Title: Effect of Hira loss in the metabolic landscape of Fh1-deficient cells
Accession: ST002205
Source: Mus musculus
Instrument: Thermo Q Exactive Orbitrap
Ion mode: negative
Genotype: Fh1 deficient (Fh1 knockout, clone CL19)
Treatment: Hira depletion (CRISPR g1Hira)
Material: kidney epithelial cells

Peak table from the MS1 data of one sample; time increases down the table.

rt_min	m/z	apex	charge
6.10	230.988	4.6e5	-
6.12	167.054	1.0e5	-
6.14	219.186	8.1e4	-
6.16	300.009	8.3e4	-
6.18	142.917	7.3e5	-
6.21	140.920	8.0e5	-
6.21	253.087	5.1e5	1
6.21	256.087	1.2e5	-
6.23	300.685	1.2e5	-
6.25	461.131	3.4e5	-
6.25	463.129	3.4e5	1
6.25	290.008	2.4e5	-
6.25	220.767	2.1e5	-
6.27	93.035	1.1e6	-
6.27	264.743	2.6e5	-
6.27	166.047	9.8e4	-
6.29	302.683	3.5e5	-
6.29	253.884	2.9e5	-
6.29	219.165	8.7e4	-
6.29	226.761	8.6e4	-
6.31	140.920	1.0e6	-
6.31	266.741	6.2e5	-
6.31	167.852	4.9e5	-
6.31	304.681	4.8e5	-
6.31	303.682	4.4e5	-
6.31	255.882	3.1e5	-
6.31	292.005	2.2e5	-
6.31	299.686	1.1e5	-
6.31	373.103	8.6e4	-
6.33	169.850	6.9e5	-
6.33	268.740	6.1e5	-
6.33	222.765	4.9e5	-
6.33	301.684	3.7e5	-
6.33	224.763	3.6e5	-
6.33	306.679	3.6e5	-
6.33	305.680	2.6e5	-
6.33	270.739	2.2e5	-
6.33	171.848	1.9e5	-
6.35	142.917	1.1e6	-
6.35	219.186	8.6e4	-
6.35	314.850	8.0e4	-
6.37	130.088	9.7e5	-
6.37	308.677	1.7e5	-
6.37	132.067	1.2e5	-
6.39	87.045	9.1e5	1
6.39	330.862	6.7e5	1
6.41	256.880	1.9e5	-
6.43	116.072	9.5e5	-
6.43	85.029	4.0e5	-
6.43	116.080	1.8e5	-
6.45	258.733	1.6e5	-
6.45	167.054	1.0e5	-
6.47	260.731	2.1e5	-
6.47	125.900	1.7e5	-
6.47	262.729	1.1e5	-
6.47	256.736	8.6e4	-
6.49	123.902	4.8e5	-
6.49	257.734	1.5e5	-
6.49	259.732	1.4e5	-
6.49	127.898	8.2e4	-
6.51	93.035	1.1e6	-
6.51	178.816	3.3e5	-
6.51	176.818	2.2e5	-
6.51	216.781	1.9e5	-
6.51	180.813	1.6e5	-
6.53	213.784	2.4e5	-
6.53	214.784	1.8e5	-
6.53	215.782	1.8e5	-
6.53	211.787	1.2e5	-
6.53	212.786	9.7e4	-
6.53	218.779	9.4e4	-
6.53	166.062	8.7e4	-
6.55	79.956	8.4e4	-
6.57	224.013	1.2e5	-
6.60	167.837	8.7e5	-
6.60	222.792	2.3e5	-
6.60	224.791	1.8e5	-
6.60	220.793	1.6e5	-
6.60	173.829	1.3e5	-
6.60	141.092	1.2e5	-
6.62	140.072	1.0e6	-
6.62	169.834	1.0e6	-
6.62	168.837	2.6e5	-
6.62	172.830	2.2e5	-
6.64	171.832	5.5e5	-
6.64	99.045	1.0e5	-
6.66	170.834	4.4e5	-
6.66	197.808	1.1e5	-
6.68	154.037	7.8e5	-
6.68	80.916	7.2e5	-
6.68	311.114	2.4e5	-
6.68	178.844	2.1e5	-
6.68	127.026	1.2e5	-
6.68	231.088	8.1e4	-
6.70	136.892	4.5e5	-
6.70	422.160	1.5e5	-
6.70	242.053	1.3e5	-
6.70	174.829	8.9e4	-
6.70	258.057	8.8e4	-
6.70	317.125	8.1e4	-
